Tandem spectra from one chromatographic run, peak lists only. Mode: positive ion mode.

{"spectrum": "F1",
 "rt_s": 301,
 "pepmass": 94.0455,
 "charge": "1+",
 "peak_list": [[82.0143, 100], [80.0349, 31], [91.0015, 4], [83.0151, 4], [80.9459, 2]]}

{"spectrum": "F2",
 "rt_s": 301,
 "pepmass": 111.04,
 "peak_list": [[88.0047, 100], [97.0099, 34], [87.0046, 11], [93.0703, 3]]}

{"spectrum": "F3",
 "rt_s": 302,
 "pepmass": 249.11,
 "peak_list": [[249.1097, 100], [161.0959, 68], [150.0674, 15], [160.1246, 5], [218.1907, 4], [84.9599, 3], [179.9249, 2]]}

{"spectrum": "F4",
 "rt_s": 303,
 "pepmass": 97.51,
 "peak_list": [[86.0069, 100], [90.9480, 10], [88.9528, 7], [95.0121, 7]]}

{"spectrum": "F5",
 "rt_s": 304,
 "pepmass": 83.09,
 "peak_list": [[83.0861, 100], [80.0351, 7], [81.0344, 6]]}

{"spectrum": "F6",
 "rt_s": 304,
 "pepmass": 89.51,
 "peak_list": [[87.0046, 100], [87.5065, 2]]}

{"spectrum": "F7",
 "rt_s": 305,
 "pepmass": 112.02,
 "peak_list": [[89.0025, 100], [98.0077, 29], [88.9528, 13], [88.0047, 5]]}

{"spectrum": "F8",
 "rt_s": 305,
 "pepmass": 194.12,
 "peak_list": [[194.1175, 100], [135.0440, 36], [170.9728, 27], [141.9703, 20], [82.9338, 4], [142.9774, 2], [152.9627, 1], [166.0858, 1], [107.0493, 1], [186.0652, 1]]}

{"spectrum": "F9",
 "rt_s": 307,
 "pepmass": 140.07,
 "peak_list": [[140.0681, 100], [116.9656, 12], [80.9457, 5], [111.9687, 5], [114.0891, 5], [116.9725, 3], [138.0334, 2], [98.9560, 2], [96.0788, 2], [88.9529, 1]]}

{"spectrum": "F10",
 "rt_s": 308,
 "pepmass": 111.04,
 "peak_list": [[88.0047, 100], [97.0099, 32], [87.0046, 13], [93.0703, 3]]}

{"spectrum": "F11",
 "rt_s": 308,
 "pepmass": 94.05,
 "peak_list": [[82.0143, 100], [80.0350, 23], [83.0148, 3]]}

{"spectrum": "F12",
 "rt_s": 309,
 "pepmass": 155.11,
 "peak_list": [[113.9639, 100], [131.9742, 23], [83.0861, 20], [90.9482, 12], [109.1014, 5], [95.0858, 3], [81.0704, 3], [131.9513, 2]]}

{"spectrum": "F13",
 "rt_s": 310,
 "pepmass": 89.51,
 "peak_list": [[87.0045, 100], [87.5062, 3]]}

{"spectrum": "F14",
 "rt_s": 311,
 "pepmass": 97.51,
 "peak_list": [[86.0069, 100], [90.9481, 19], [88.9528, 11], [95.0000, 5]]}

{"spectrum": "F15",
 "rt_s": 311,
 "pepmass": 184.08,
 "peak_list": [[106.0371, 100], [105.0338, 91], [184.0838, 44], [101.9501, 20], [113.9636, 14], [119.9607, 11], [114.9661, 10], [141.9583, 3], [160.9074, 3], [142.9599, 2]]}

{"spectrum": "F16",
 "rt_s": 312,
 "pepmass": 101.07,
 "peak_list": [[83.0496, 100], [89.0024, 54], [101.0714, 45], [98.0076, 22], [90.0014, 6], [84.0893, 5], [84.0723, 4], [83.0773, 3]]}

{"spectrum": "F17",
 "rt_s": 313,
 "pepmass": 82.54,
 "peak_list": [[80.0349, 100], [80.0586, 17]]}

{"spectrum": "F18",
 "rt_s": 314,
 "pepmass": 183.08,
 "peak_list": [[105.0338, 100], [113.9639, 34], [183.0803, 26], [141.9586, 12], [131.9743, 6], [159.9690, 6], [155.9746, 3], [90.9480, 3]]}

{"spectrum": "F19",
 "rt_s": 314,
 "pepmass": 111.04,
 "peak_list": [[88.0047, 100], [97.0099, 32], [87.0046, 11], [93.0703, 2], [91.0548, 2]]}

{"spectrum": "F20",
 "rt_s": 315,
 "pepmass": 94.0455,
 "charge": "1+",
 "peak_list": [[82.0143, 100], [80.0349, 31], [91.9999, 4], [80.9459, 3], [83.0149, 2], [82.9287, 2]]}

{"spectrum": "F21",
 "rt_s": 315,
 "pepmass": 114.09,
 "peak_list": [[114.0916, 100], [90.9482, 81], [91.0014, 6], [96.0814, 5], [108.9584, 5]]}

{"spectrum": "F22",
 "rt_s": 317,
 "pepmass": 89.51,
 "peak_list": [[87.0045, 100], [87.5060, 3]]}

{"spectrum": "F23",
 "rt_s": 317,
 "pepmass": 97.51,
 "peak_list": [[86.0070, 100], [90.9483, 10], [88.9529, 10]]}

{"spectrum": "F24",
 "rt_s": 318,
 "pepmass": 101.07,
 "peak_list": [[83.0497, 100], [89.0025, 48], [101.0715, 39], [98.0078, 14], [90.0013, 13], [84.0893, 8], [99.0064, 4], [83.0862, 4]]}

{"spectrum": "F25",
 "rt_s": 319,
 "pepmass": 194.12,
 "peak_list": [[194.1174, 100], [135.0441, 34], [170.9731, 23], [141.9703, 18], [152.9623, 2], [82.9338, 2], [142.9785, 2], [107.0494, 2], [108.9607, 2], [188.9242, 1]]}

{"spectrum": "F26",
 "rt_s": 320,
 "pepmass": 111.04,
 "peak_list": [[88.0047, 100], [97.0099, 30], [87.0044, 6], [93.0702, 3]]}

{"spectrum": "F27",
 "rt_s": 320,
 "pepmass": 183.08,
 "peak_list": [[105.0338, 100], [113.9639, 48], [183.0804, 26], [141.9586, 19], [159.9690, 9], [131.9743, 9], [155.9746, 5], [90.9481, 4], [177.9565, 3], [130.9665, 2]]}

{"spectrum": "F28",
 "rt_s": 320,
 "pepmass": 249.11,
 "peak_list": [[161.0959, 100], [150.0676, 30], [249.1089, 26], [218.1908, 13], [176.1190, 7], [160.1248, 6], [106.8791, 3], [125.9345, 3]]}

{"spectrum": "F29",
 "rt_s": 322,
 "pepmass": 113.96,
 "peak_list": [[90.9482, 100], [113.9639, 63], [91.0013, 11], [108.9586, 6], [96.0812, 6], [91.0576, 3], [81.9965, 3]]}

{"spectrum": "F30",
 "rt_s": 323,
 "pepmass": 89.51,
 "peak_list": [[87.0045, 100], [87.5061, 3]]}

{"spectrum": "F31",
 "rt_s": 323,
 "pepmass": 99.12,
 "peak_list": [[88.0047, 100], [81.0704, 45], [97.0099, 33], [87.0045, 27], [90.9482, 2]]}

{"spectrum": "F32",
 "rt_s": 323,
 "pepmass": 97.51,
 "peak_list": [[86.0070, 100], [90.9482, 19], [88.9528, 15]]}

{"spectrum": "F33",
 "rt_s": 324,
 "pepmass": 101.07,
 "peak_list": [[83.0497, 100], [89.0025, 43], [101.0718, 28], [98.0080, 15], [90.0012, 8], [84.0893, 7]]}

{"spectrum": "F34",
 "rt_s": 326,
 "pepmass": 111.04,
 "peak_list": [[88.0047, 100], [97.0099, 36], [87.0046, 7], [93.0704, 2]]}

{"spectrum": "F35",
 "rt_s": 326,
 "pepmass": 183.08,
 "peak_list": [[105.0339, 100], [113.9639, 59], [183.0805, 28], [141.9586, 22], [159.9690, 11], [131.9742, 10], [155.9746, 6], [90.9481, 5], [177.9563, 3], [130.9665, 3]]}

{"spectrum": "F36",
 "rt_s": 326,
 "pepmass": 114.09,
 "peak_list": [[114.0916, 100], [90.9482, 55], [91.0016, 7], [96.0814, 5], [108.9586, 5], [97.0651, 2], [81.9967, 1]]}

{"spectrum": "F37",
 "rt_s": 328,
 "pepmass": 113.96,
 "peak_list": [[90.9481, 100], [113.9639, 77], [91.0015, 13], [96.0812, 12], [108.9586, 3], [97.0652, 3], [91.0578, 2]]}

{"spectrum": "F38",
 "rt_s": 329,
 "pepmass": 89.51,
 "peak_list": [[87.0046, 100], [87.5063, 3]]}

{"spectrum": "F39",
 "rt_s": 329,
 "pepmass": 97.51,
 "peak_list": [[86.0069, 100], [88.9527, 15], [90.9480, 5], [95.0122, 5]]}

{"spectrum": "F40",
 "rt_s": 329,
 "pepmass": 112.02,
 "peak_list": [[89.0024, 100], [98.0076, 30], [88.0047, 9], [88.9529, 8], [98.0184, 4]]}

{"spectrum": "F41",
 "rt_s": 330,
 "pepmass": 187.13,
 "peak_list": [[88.0221, 100], [187.1263, 56], [83.0860, 20], [84.9603, 18], [116.9519, 15], [159.0075, 11], [119.9754, 11], [163.9402, 10], [117.9595, 10], [118.9675, 6]]}

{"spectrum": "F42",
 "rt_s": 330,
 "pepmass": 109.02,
 "peak_list": [[86.0070, 100], [81.0704, 14], [95.0122, 5], [81.0341, 3], [106.9631, 2]]}

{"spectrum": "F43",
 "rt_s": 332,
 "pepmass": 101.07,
 "peak_list": [[83.0497, 100], [89.0024, 51], [101.0714, 34], [90.0012, 16], [98.0077, 13], [84.0895, 4]]}

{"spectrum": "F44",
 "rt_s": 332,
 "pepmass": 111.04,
 "peak_list": [[88.0048, 100], [97.0100, 32], [87.0046, 10], [93.0702, 2]]}

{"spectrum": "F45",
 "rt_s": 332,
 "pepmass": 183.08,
 "peak_list": [[105.0338, 100], [113.9639, 72], [183.0804, 26], [141.9585, 26], [159.9691, 13], [131.9742, 12], [155.9745, 7], [177.9565, 4], [90.9482, 4], [130.9664, 4]]}

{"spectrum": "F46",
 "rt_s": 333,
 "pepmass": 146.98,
 "peak_list": [[123.9645, 100], [105.9541, 14], [124.0149, 10], [146.9802, 3]]}

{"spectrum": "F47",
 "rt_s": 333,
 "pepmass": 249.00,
 "peak_list": [[161.0961, 100], [150.0676, 19], [218.1909, 18], [160.1240, 9], [106.0654, 5], [192.9122, 4], [81.0711, 4], [93.0577, 4]]}

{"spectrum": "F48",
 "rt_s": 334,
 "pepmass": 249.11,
 "peak_list": [[161.0960, 100], [150.0681, 28], [218.1901, 22], [160.1249, 8], [249.1087, 7], [133.1002, 4], [224.7918, 4], [110.9375, 4], [230.1047, 4]]}

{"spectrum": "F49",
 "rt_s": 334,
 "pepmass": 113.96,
 "peak_list": [[90.9482, 100], [113.9639, 69], [108.9586, 7], [91.0015, 7], [96.0812, 6], [81.9964, 5]]}

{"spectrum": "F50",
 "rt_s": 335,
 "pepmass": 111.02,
 "peak_list": [[88.0047, 100], [97.0098, 26], [87.0045, 11], [93.0702, 2]]}

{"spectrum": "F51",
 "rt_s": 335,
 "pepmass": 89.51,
 "peak_list": [[87.0045, 100], [87.5060, 3]]}

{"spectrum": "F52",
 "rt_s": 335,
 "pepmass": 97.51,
 "peak_list": [[86.0071, 100], [90.9481, 7], [88.9530, 6], [95.0124, 6]]}

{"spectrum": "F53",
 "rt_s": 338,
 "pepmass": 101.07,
 "peak_list": [[83.0497, 100], [101.0713, 42], [89.0025, 39], [90.0013, 20], [98.0075, 18], [84.0896, 6]]}

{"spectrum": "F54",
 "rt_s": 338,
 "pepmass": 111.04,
 "peak_list": [[88.0047, 100], [97.0099, 38], [87.0046, 9], [93.0704, 2]]}

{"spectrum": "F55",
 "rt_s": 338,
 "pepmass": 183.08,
 "peak_list": [[105.0338, 100], [113.9639, 77], [141.9586, 28], [183.0805, 27], [131.9742, 15], [159.9689, 15], [155.9747, 8], [90.9482, 7], [130.9664, 4], [177.9560, 4]]}

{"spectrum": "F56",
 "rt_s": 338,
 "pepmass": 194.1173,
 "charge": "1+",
 "peak_list": [[194.1174, 100], [135.0440, 36], [170.9729, 20], [141.9702, 18], [82.9338, 4], [156.9571, 3], [152.9621, 2], [147.9562, 2], [142.9786, 1]]}

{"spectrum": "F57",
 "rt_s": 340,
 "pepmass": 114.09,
 "peak_list": [[114.0916, 100], [90.9482, 78], [91.0014, 7], [108.9586, 5], [96.0812, 5]]}

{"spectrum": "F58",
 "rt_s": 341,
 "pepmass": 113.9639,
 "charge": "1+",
 "peak_list": [[90.9481, 100], [113.9639, 54], [91.0014, 22], [81.9964, 10], [96.0811, 8], [91.0578, 3], [108.9587, 2], [86.0606, 2]]}

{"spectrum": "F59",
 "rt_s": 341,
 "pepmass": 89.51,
 "peak_list": [[87.0046, 100], [87.5065, 2]]}

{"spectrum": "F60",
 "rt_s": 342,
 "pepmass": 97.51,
 "peak_list": [[86.0070, 100], [88.9528, 7], [95.0120, 6], [90.9481, 6], [90.9766, 4]]}

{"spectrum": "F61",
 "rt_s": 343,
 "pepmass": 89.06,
 "peak_list": [[87.0046, 100]]}

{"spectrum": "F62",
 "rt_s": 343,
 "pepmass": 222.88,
 "peak_list": [[149.0233, 100], [177.0545, 22], [218.1903, 13], [84.9603, 10], [219.1929, 6], [87.8847, 5], [138.0482, 5]]}

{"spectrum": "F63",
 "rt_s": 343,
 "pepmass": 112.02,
 "peak_list": [[89.0024, 100], [98.0077, 34], [88.9529, 5], [88.0050, 5]]}

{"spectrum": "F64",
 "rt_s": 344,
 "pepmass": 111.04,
 "peak_list": [[88.0048, 100], [97.0100, 32], [87.0046, 9], [93.0705, 2]]}

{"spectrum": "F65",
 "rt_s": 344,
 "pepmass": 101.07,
 "peak_list": [[83.0497, 100], [89.0025, 50], [101.0714, 47], [98.0078, 20], [90.0016, 13], [84.0897, 5], [99.0064, 5]]}

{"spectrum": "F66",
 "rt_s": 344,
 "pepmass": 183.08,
 "peak_list": [[105.0339, 100], [113.9639, 77], [141.9586, 31], [183.0804, 27], [159.9691, 15], [131.9742, 14], [155.9746, 9], [90.9481, 6], [177.9567, 5], [130.9666, 3]]}

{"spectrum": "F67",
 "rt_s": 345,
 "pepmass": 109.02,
 "peak_list": [[86.0070, 100], [81.0704, 16], [95.0120, 6], [88.9530, 6]]}

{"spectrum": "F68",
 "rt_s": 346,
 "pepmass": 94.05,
 "peak_list": [[82.0144, 100], [80.0350, 26], [83.0151, 6], [92.0000, 3]]}

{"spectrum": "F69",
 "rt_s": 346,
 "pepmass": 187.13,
 "peak_list": [[88.0221, 100], [187.1264, 62], [83.0860, 22], [118.9677, 16], [84.9602, 13], [116.9519, 13], [159.0077, 12], [117.9599, 6], [163.9083, 5], [134.9624, 4]]}

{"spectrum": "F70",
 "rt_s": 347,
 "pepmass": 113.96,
 "peak_list": [[90.9482, 100], [113.9639, 77], [91.0015, 12], [96.0811, 10], [108.9587, 7], [81.9964, 2]]}

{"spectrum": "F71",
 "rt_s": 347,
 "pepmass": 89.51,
 "peak_list": [[87.0045, 100], [87.5063, 2]]}

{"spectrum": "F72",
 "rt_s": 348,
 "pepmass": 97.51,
 "peak_list": [[86.0070, 100], [95.0119, 7], [90.9483, 6], [88.9531, 5]]}

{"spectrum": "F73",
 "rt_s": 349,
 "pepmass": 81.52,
 "peak_list": [[81.0705, 100], [81.0175, 87], [81.0534, 13], [81.0453, 8]]}

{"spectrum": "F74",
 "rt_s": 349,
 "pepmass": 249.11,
 "peak_list": [[161.0960, 100], [193.1224, 96], [150.0672, 27], [218.1897, 15], [249.1089, 6], [160.1243, 5], [137.0595, 5], [204.8060, 3]]}

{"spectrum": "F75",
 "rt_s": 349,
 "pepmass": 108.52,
 "peak_list": [[86.0070, 100], [81.0706, 20], [85.0074, 19], [80.0582, 3], [91.9298, 3], [92.0577, 2]]}

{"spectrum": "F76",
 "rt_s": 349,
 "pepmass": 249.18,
 "peak_list": [[193.1223, 100], [161.0960, 88], [150.0674, 17], [137.0596, 12], [160.1247, 12], [218.1904, 7], [176.1190, 6], [125.0185, 3]]}

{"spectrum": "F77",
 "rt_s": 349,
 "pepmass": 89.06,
 "peak_list": [[87.0046, 100], [86.5063, 2]]}

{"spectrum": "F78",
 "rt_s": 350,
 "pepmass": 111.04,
 "peak_list": [[88.0048, 100], [97.0100, 30], [87.0045, 9]]}

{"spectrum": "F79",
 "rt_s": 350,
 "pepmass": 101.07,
 "peak_list": [[83.0497, 100], [89.0025, 54], [101.0714, 38], [98.0078, 16], [90.0014, 12], [99.0063, 4], [84.0896, 4], [83.0860, 3], [87.0815, 3]]}

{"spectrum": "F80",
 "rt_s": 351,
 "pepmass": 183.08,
 "peak_list": [[105.0339, 100], [113.9639, 97], [141.9585, 34], [183.0805, 28], [159.9691, 20], [131.9743, 19], [90.9481, 8], [155.9749, 7], [148.9767, 5], [177.9565, 4]]}

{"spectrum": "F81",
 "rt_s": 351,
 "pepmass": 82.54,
 "peak_list": [[80.0350, 100]]}

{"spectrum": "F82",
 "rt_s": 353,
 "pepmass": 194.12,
 "peak_list": [[194.1175, 100], [135.0442, 43], [170.9728, 17], [141.9702, 16], [107.0497, 2], [142.9780, 2], [152.9621, 2], [82.9339, 2], [177.9772, 1], [99.0017, 1]]}

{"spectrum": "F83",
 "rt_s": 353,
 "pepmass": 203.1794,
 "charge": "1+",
 "peak_list": [[203.1794, 100], [95.0860, 78], [109.1015, 57], [147.1168, 49], [161.1324, 48], [133.1012, 46], [119.0857, 35], [123.1170, 30], [81.0704, 28], [107.0859, 25]]}

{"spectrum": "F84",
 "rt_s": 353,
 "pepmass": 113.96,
 "peak_list": [[90.9482, 100], [113.9640, 63], [91.0016, 11], [96.0814, 7], [81.9965, 6], [108.9586, 6]]}

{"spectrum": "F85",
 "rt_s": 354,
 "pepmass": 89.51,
 "peak_list": [[87.0045, 100], [87.5056, 2]]}

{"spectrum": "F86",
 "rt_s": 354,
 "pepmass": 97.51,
 "peak_list": [[86.0069, 100], [88.9527, 14], [90.9482, 9], [95.0124, 7]]}

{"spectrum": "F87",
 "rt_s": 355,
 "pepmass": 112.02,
 "peak_list": [[89.0024, 100], [98.0076, 24], [88.9529, 6], [98.0184, 5], [88.0047, 4]]}

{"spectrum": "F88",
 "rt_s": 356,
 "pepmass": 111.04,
 "peak_list": [[88.0047, 100], [97.0099, 36], [87.0046, 9], [98.9619, 2], [93.0703, 2]]}

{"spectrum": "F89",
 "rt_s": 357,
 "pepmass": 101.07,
 "peak_list": [[83.0497, 100], [89.0025, 55], [101.0719, 39], [90.0012, 22], [98.0078, 15], [96.1344, 4]]}

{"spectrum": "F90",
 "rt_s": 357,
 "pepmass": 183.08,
 "peak_list": [[105.0338, 100], [113.9639, 96], [141.9585, 38], [183.0804, 25], [131.9743, 18], [159.9689, 16], [155.9746, 11], [90.9482, 7], [177.9564, 7], [130.9666, 5]]}

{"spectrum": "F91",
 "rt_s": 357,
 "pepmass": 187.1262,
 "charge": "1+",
 "peak_list": [[88.0220, 100], [187.1264, 57], [116.9516, 19], [83.0861, 18], [84.9603, 15], [118.9676, 11], [163.9086, 10], [119.9754, 9], [159.0079, 6], [134.9619, 5]]}

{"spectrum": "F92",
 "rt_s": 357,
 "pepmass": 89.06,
 "peak_list": [[87.0045, 100], [86.5059, 3], [86.0068, 2]]}

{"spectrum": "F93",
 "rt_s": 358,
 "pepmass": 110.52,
 "peak_list": [[87.0045, 100], [88.0047, 31], [97.0099, 10], [96.0098, 5], [90.9481, 4]]}

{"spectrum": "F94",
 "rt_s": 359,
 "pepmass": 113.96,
 "peak_list": [[90.9481, 100], [113.9639, 62], [91.0013, 15], [96.0812, 9], [108.9584, 3], [86.0604, 2]]}

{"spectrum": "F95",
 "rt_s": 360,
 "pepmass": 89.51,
 "peak_list": [[87.0045, 100], [87.5063, 3]]}

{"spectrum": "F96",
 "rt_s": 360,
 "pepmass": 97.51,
 "peak_list": [[86.0068, 100], [90.9482, 10], [88.9526, 6]]}

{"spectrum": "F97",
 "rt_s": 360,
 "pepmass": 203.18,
 "peak_list": [[203.1793, 100], [95.0860, 80], [161.1323, 61], [109.1015, 56], [147.1167, 56], [133.1012, 50], [119.0855, 35], [81.0704, 32], [107.0859, 29], [123.1167, 27]]}

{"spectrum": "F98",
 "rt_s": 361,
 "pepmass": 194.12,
 "peak_list": [[194.1174, 100], [135.0440, 35], [170.9730, 19], [141.9704, 14], [147.9564, 2]]}

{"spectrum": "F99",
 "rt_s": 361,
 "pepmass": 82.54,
 "peak_list": [[80.0349, 100], [80.3145, 19]]}

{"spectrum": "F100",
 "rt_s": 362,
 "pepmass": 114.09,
 "peak_list": [[114.0916, 100], [90.9482, 71], [91.0014, 8], [108.9585, 5], [96.0813, 3]]}

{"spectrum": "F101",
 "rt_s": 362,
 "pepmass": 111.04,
 "peak_list": [[88.0047, 100], [97.0099, 28], [87.0045, 9]]}

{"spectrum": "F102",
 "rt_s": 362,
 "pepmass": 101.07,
 "peak_list": [[83.0496, 100], [89.0023, 54], [101.0714, 42], [98.0076, 23], [90.0011, 19], [84.0894, 6], [83.0857, 4]]}

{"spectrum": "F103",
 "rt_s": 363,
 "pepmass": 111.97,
 "peak_list": [[89.0024, 100], [98.0076, 31], [88.0047, 7], [88.9528, 5], [111.9685, 2]]}

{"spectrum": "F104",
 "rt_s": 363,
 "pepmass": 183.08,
 "peak_list": [[113.9639, 100], [105.0338, 88], [141.9585, 34], [183.0804, 24], [131.9743, 20], [159.9691, 20], [155.9746, 9], [90.9481, 7], [177.9561, 5], [130.9664, 5]]}

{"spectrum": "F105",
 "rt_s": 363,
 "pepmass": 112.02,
 "peak_list": [[89.0025, 100], [98.0077, 33], [88.0047, 7], [88.9528, 4]]}

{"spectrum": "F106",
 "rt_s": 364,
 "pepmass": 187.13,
 "peak_list": [[88.0220, 100], [187.1262, 64], [116.9519, 19], [83.0859, 15], [117.9596, 15], [119.9754, 13], [159.0072, 12], [163.9399, 11], [118.9674, 7], [105.9353, 6]]}

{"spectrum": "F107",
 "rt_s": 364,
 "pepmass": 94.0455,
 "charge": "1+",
 "peak_list": [[82.0143, 100], [80.0351, 27], [83.0152, 5], [91.9999, 4], [94.0423, 3], [82.9946, 2]]}

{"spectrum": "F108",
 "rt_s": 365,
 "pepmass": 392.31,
 "peak_list": [[149.0233, 100], [150.0266, 48], [392.3133, 30], [236.1621, 12], [250.1779, 7], [167.0340, 6], [168.0372, 3], [264.1943, 3]]}

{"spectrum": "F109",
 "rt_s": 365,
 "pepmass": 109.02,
 "peak_list": [[86.0069, 100], [81.0705, 13], [95.0122, 3], [88.9529, 2]]}

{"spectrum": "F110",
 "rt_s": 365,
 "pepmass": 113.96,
 "peak_list": [[90.9482, 100], [113.9639, 64], [91.0015, 16], [96.0810, 6], [91.0578, 3], [108.9582, 3], [100.0061, 2]]}

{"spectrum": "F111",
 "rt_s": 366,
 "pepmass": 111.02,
 "peak_list": [[88.0047, 100], [97.0099, 26], [87.0046, 8]]}

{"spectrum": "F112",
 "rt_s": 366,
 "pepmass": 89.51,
 "peak_list": [[87.0045, 100], [87.5063, 3]]}

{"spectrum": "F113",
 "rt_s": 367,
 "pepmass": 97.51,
 "peak_list": [[86.0069, 100], [90.9481, 9], [88.9528, 6]]}

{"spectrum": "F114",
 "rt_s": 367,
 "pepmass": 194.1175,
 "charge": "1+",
 "peak_list": [[194.1173, 100], [135.0440, 34], [170.9726, 20], [141.9700, 12], [82.9337, 2], [142.9777, 2], [118.9542, 2], [107.0496, 1], [152.9618, 1]]}

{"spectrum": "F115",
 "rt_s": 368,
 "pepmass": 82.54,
 "peak_list": [[80.0349, 100]]}

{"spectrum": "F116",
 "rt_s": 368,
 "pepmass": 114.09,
 "peak_list": [[114.0916, 100], [90.9482, 76], [91.0014, 7], [108.9585, 6], [96.0810, 5], [91.0576, 3]]}

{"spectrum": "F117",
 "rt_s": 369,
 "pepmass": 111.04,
 "peak_list": [[88.0047, 100], [97.0099, 30], [87.0046, 6]]}

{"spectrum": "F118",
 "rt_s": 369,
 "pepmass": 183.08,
 "peak_list": [[113.9639, 100], [105.0338, 92], [141.9585, 38], [183.0804, 25], [131.9743, 20], [159.9691, 17], [155.9747, 10], [90.9482, 7], [177.9559, 6], [148.9768, 4]]}

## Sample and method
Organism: Streptomyces albus
Mass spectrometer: Q Exactive
Preparation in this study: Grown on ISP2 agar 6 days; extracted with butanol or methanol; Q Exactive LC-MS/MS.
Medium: ISP2 agar
Time: 6 days
Strain: J1074
Dataset: Streptomyces albus J1074
MassIVE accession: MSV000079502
